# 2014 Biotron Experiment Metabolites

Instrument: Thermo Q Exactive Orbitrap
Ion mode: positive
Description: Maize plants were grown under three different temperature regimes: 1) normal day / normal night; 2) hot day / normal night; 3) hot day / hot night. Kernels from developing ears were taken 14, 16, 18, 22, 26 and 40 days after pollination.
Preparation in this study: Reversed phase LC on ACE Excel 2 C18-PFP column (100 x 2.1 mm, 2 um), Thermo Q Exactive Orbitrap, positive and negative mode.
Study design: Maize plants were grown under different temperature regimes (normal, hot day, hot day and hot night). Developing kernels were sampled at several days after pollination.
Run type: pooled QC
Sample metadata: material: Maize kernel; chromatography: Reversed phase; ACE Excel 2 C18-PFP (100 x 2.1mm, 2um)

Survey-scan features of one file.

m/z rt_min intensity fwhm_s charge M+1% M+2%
83.045 15.64 8.8e4 2 - - -
98.512 15.64 3.8e5 14 - - -
98.984 15.64 1.0e5 4 - - -
89.507 15.65 2.9e5 3 - - -
83.052 15.65 2.0e5 3 - - -
83.072 15.65 9.4e4 4 - - -
101.060 15.65 8.4e4 5 - - -
112.018 15.66 4.1e5 55 - - -
84.045 15.66 1.1e5 7 - - -
83.077 15.66 1.1e5 4 - - -
98.984 15.70 1.1e5 6 - - -
407.181 15.71 9.6e4 11 1 25 -
89.507 15.72 3.1e5 6 - - -
315.173 15.72 9.7e4 4 - - -
86.097 15.73 1.1e5 6 - - -
101.060 15.75 8.0e4 4 - - -
762.588 15.77 1.1e5 149 - - -
770.603 15.77 7.9e4 125 - - -
783.570 15.77 2.3e5 164 - - -
90.507 15.77 7.8e4 5 - - -
89.507 15.79 2.6e5 2 - - -
625.548 15.79 1.7e5 51 1 53 -
84.045 15.79 1.1e5 3 - - -
83.077 15.81 9.1e4 7 - - -
84.045 15.82 1.2e5 5 - - -
89.507 15.82 2.7e5 2 - - -
83.045 15.84 9.8e4 4 - - -
554.172 15.84 1.3e5 6 1 50 50
459.243 15.84 7.5e4 42 - - -
98.984 15.85 1.0e5 5 - - -
89.507 15.85 3.1e5 2 - - -
83.052 15.86 1.6e5 3 - - -
83.069 15.87 2.2e5 2 - - -
110.522 15.88 3.5e5 22 - - -
83.081 15.88 2.2e5 9 - - -
101.060 15.89 8.0e4 6 - - -
98.984 15.90 1.2e5 4 - - -
561.472 15.90 1.2e5 82 - - -
219.174 15.92 1.1e5 6 1 21 -
235.204 15.93 2.2e5 6 1 22 -
